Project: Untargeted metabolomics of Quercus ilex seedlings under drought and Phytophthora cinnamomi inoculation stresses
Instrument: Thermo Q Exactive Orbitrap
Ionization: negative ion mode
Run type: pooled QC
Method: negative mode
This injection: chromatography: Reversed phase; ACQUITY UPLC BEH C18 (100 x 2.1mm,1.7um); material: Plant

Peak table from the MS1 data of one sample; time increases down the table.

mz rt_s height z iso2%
311.1862 520 8.4e5 - -
695.4007 520 2.7e6 1 12
115.9205 521 4.8e6 - -
78.9589 521 2.3e6 - -
391.3063 522 7.1e6 1 4
357.2643 522 1.8e6 1 -
535.2754 522 8.8e5 1 -
827.4429 522 1.8e6 1 18
513.2697 522 8.2e5 1 -
89.0243 523 1.2e6 - -
131.9442 524 1.7e6 - -
99.9256 524 1.1e6 - -
102.9567 525 1.3e6 - -
117.9286 525 2.8e6 - -
313.0716 525 2.1e6 1 -
78.9589 525 2.1e6 - -
955.1393 525 9.5e5 1 25
937.1807 526 3.0e6 1 18
891.1753 526 1.0e6 1 15
549.3275 526 1.0e6 1 -
845.1694 526 8.1e5 1 22
511.2542 526 8.0e5 1 -
577.2863 526 7.0e6 1 8
645.2738 526 1.4e6 1 -
131.9442 528 1.6e6 - -
243.1600 528 1.2e6 1 -
248.0798 528 1.2e6 - -
115.9205 529 5.0e6 - -
78.9589 529 2.1e6 - -
827.4430 529 1.5e6 1 15
308.0749 529 8.2e5 - -
117.9285 529 2.7e6 - -
194.0821 529 2.0e6 1 -
144.9232 530 2.7e6 - -
575.2704 530 1.1e6 1 -
212.9107 531 1.8e6 - -
89.0243 531 1.2e6 - -
390.9010 531 9.7e5 - -
144.9233 531 3.2e6 - -
549.2548 531 1.3e6 1 -
389.2906 531 4.8e6 1 -
695.4006 532 2.5e6 1 13
313.2382 532 1.3e6 1 -
763.3882 532 1.0e6 1 -
115.9205 533 5.5e6 - -
110.9757 533 5.3e6 - -
99.9256 533 1.1e6 - -
391.3063 533 3.1e6 1 -
456.2188 533 1.9e6 1 -
543.2806 533 1.0e6 1 -
78.9589 533 2.1e6 - -
117.9286 533 2.8e6 - -
827.4431 533 2.2e6 1 13
459.2022 533 1.3e6 1 -
215.0097 534 5.5e6 1 -
131.9442 534 2.1e6 - -
322.9135 534 1.9e6 - -
114.9339 534 1.4e6 - -
89.0243 534 1.3e6 - -
316.8965 534 8.6e5 - -
162.0196 534 7.7e5 - -
78.9589 534 2.0e6 - -
115.9205 535 5.0e6 - -
445.2440 535 2.0e6 1 -
98.9390 535 1.3e6 - -
907.4307 536 2.0e6 1 -
839.4432 536 7.7e6 1 -
144.9232 536 2.4e6 - -
78.9589 536 2.0e6 - -
131.9442 537 1.7e6 - -
112.8189 537 7.7e5 - -
395.2435 537 8.3e5 1 -
335.2225 538 1.5e6 1 -
543.2807 538 1.0e6 1 -
389.2906 538 5.0e6 1 3
317.1424 538 1.2e6 1 -
457.2782 539 1.4e6 1 -
166.9936 539 7.3e6 1 -
154.9735 539 4.5e6 - -
977.4337 539 2.2e6 1 23
893.4303 539 2.0e6 1 -
927.4050 539 1.9e6 1 25
93.4985 539 1.4e6 - -
831.4303 539 9.5e5 1 46
558.3254 539 8.1e5 1 -
93.4967 539 1.2e6 - -
695.4006 539 9.2e5 - -
112.9815 539 2.8e6 - -
913.3894 539 7.9e5 1 23
331.2487 540 1.2e6 1 -
112.9818 540 2.6e6 - -
112.8189 541 7.9e5 - -
269.1216 541 1.9e6 1 -
266.9188 541 2.3e6 - -
412.9661 541 1.7e6 - -
144.9233 542 2.7e6 - -
78.9589 542 2.0e6 - -
839.4432 542 4.6e6 1 -
907.4311 542 1.2e6 1 -
179.0560 543 5.1e6 - -
